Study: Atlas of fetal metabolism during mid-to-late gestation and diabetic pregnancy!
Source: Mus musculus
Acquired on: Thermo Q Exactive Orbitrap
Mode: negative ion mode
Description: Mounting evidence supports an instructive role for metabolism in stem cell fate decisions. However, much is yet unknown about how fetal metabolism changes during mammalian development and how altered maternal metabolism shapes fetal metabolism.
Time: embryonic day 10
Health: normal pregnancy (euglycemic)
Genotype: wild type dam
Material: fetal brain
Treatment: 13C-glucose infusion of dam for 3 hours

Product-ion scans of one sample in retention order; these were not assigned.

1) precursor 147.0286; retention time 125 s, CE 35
50.9693 ... 23; 71.0043 ... 28; 74.0944 ... 33; 85.0281 ... 60; 87.0072 ... 100; 99.0073 ... 99; 103.0288 ... 36; 147.0281 ... 87

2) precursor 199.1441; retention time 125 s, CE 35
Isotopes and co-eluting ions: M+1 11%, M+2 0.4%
68.9945 ... 3; 128.9954 ... 10; 135.0437 ... 4; 181.1334 ... 100; 182.1367 ... 6; 199.1454 ... 3

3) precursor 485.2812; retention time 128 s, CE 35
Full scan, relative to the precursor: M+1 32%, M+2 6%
53.9186 ... 1; 53.9216 ... 5; 485.2812 ... 100

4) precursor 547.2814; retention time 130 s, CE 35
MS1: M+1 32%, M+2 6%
53.9214 ... 5; 485.2812 ... 100

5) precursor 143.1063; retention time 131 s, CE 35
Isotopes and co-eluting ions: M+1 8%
78.9984 ... 1; 97.0644 ... 1; 99.0436 ... 2; 99.0800 ... 1; 99.9243 ... 1; 143.1063 ... 100

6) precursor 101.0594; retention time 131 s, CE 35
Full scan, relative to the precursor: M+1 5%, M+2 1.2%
56.9944 ... 37; 57.0330 ... 1; 60.9917 ... 19; 73.0280 ... 1; 99.0411 ... 2; 101.0593 ... 100

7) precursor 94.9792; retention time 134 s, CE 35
76.9686 ... 100; 94.9791 ... 75

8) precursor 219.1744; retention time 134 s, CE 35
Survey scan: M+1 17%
219.0786 ... 1; 219.1305 ... 1; 219.1746 ... 100; 219.2094 ... 1; 219.2584 ... 1

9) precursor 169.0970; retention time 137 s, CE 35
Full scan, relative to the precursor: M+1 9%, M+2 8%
57.0335 ... 2; 65.9970 ... 6; 68.0127 ... 3; 71.0123 ... 8; 71.1014 ... 2; 81.0331 ... 4; 81.9515 ... 2; 82.0284 ... 2; 98.8667 ... 2; 108.0807 ... 2; 125.0958 ... 4; 126.0177 ... 5; 126.0909 ... 6; 136.8610 ... 2; 140.0702 ... 2; 142.1223 ... 3; 169.0970 ... 100

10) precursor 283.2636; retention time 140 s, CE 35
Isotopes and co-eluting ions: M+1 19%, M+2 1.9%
283.1397 ... 1; 283.1992 ... 1; 283.2635 ... 100; 283.3142 ... 1; 283.3293 ... 1

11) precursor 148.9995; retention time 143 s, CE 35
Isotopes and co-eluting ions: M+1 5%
78.9576 ... 54; 96.9682 ... 2; 148.9996 ... 100

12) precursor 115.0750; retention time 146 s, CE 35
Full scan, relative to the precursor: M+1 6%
59.0126 ... 1; 68.9942 ... 3; 70.0901 ... 1; 71.0124 ... 22; 71.0487 ... 3; 87.0436 ... 1; 92.8938 ... 1; 98.0235 ... 1; 115.0751 ... 100

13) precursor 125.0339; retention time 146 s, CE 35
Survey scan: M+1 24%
81.0332 ... 15; 83.9897 ... 17; 110.0360 ... 11; 125.0341 ... 100

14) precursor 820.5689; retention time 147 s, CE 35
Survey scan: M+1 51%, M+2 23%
78.9576 ... 22; 96.9683 ... 3; 122.9838 ... 3; 124.9995 ... 49; 152.9945 ... 11; 163.0151 ... 7; 179.0100 ... 8; 181.0262 ... 3; 253.2162 ... 4; 255.2323 ... 100; 256.2358 ... 3; 279.2324 ... 3; 281.2479 ... 90

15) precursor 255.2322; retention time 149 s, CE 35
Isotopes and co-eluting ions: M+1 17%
255.1355 ... 1; 255.1875 ... 2; 255.2323 ... 100; 255.2902 ... 1

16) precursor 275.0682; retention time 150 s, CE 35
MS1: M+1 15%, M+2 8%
53.9409 ... 2; 62.9627 ... 100; 80.9734 ... 20; 93.0332 ... 65; 151.0155 ... 60; 181.0255 ... 16; 245.9261 ... 3; 275.0683 ... 42

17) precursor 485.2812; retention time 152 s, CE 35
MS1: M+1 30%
53.9185 ... 1; 53.9215 ... 5; 469.2489 ... 1; 485.2811 ... 100

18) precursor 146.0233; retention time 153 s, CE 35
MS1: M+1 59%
52.4857 ... 25; 57.4991 ... 28; 62.8312 ... 28; 85.0280 ... 44; 87.0072 ... 100; 99.0075 ... 63; 127.2732 ... 30

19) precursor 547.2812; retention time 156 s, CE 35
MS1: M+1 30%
53.9215 ... 5; 485.2814 ... 100

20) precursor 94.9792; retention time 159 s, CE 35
76.9686 ... 100; 94.9791 ... 74

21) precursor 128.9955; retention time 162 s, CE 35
59.0124 ... 71; 83.9983 ... 35; 85.0644 ... 99; 87.0438 ... 100; 99.0073 ... 99; 105.0479 ... 43; 112.0392 ... 38

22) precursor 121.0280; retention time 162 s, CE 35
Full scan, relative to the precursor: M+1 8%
77.0381 ... 4; 93.0331 ... 6; 121.0281 ... 100

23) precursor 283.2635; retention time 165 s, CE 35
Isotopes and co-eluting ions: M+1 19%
283.1317 ... 1; 283.1988 ... 1; 283.2635 ... 100

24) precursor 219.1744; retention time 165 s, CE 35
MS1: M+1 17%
219.0819 ... 1; 219.1154 ... 1; 219.1746 ... 100; 219.2102 ... 1; 219.2545 ... 1

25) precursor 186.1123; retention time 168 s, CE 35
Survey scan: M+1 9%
87.0438 ... 15; 97.0643 ... 4; 125.0957 ... 100; 126.0988 ... 2; 142.1222 ... 8; 143.0698 ... 2; 143.1062 ... 2; 168.1014 ... 3; 169.0852 ... 3; 186.1123 ... 81

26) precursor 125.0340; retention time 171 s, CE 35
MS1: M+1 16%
77.0558 ... 12; 78.0789 ... 11; 81.0331 ... 14; 125.0342 ... 100

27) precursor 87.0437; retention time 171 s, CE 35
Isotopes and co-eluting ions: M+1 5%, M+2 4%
64.0797 ... 1; 87.0437 ... 100

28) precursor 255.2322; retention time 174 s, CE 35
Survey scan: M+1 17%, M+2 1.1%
255.0883 ... 1; 255.1309 ... 1; 255.1748 ... 1; 255.2323 ... 100

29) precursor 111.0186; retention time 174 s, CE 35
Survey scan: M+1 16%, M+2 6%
67.0174 ... 4; 83.0124 ... 8; 104.8851 ... 4; 111.0186 ... 100

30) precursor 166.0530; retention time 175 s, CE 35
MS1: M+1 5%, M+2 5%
56.0638 ... 6; 65.9971 ... 8; 81.9517 ... 100; 96.0437 ... 16; 124.0747 ... 14; 150.9868 ... 24; 153.0046 ... 9

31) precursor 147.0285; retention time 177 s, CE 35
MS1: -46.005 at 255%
57.0332 ... 48; 59.0316 ... 42; 66.0550 ... 38; 85.0285 ... 46; 87.0076 ... 100; 103.9206 ... 50; 123.1471 ... 49; 129.0171 ... 51; 147.0289 ... 84

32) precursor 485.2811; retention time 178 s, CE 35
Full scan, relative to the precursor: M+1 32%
53.9185 ... 1; 53.9215 ... 5; 469.2514 ... 1; 485.2814 ... 100

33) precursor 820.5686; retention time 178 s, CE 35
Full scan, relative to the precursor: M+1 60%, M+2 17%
78.9575 ... 22; 124.9995 ... 50; 152.9947 ... 12; 163.0154 ... 8; 179.0100 ... 8; 195.1382 ... 2; 253.2168 ... 3; 255.2323 ... 100; 279.2318 ... 4; 281.2480 ... 98; 281.2946 ... 2; 282.2509 ... 3; 283.2614 ... 2

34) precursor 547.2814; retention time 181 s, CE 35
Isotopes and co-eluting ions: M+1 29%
53.9215 ... 5; 485.2815 ... 100

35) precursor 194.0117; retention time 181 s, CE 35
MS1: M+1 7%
71.9023 ... 3; 79.9558 ... 9; 80.9636 ... 15; 86.0231 ... 8; 106.9791 ... 11; 121.9903 ... 5; 124.0060 ... 49; 176.9279 ... 7; 194.0117 ... 100

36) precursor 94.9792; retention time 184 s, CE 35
76.9686 ... 100; 94.9792 ... 70

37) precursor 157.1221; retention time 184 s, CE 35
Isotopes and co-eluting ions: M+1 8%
86.0599 ... 12; 90.9698 ... 17; 100.0524 ... 3; 112.0389 ... 19; 113.0597 ... 13; 113.0691 ... 3; 113.0963 ... 3; 114.0544 ... 6; 157.1222 ... 100

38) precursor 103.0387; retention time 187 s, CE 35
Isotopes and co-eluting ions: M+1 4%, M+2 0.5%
57.0332 ... 52; 59.0124 ... 4; 59.0236 ... 2; 60.0077 ... 10; 85.0280 ... 3; 101.0227 ... 3; 103.0386 ... 100

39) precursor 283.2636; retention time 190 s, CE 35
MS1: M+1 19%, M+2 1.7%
283.1190 ... 1; 283.1530 ... 1; 283.1984 ... 1; 283.2635 ... 100; 283.3137 ... 1

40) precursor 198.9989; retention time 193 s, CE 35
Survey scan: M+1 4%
58.9925 ... 19; 68.9943 ... 27; 97.9994 ... 2; 128.9955 ... 100; 146.9860 ... 14; 181.1334 ... 21
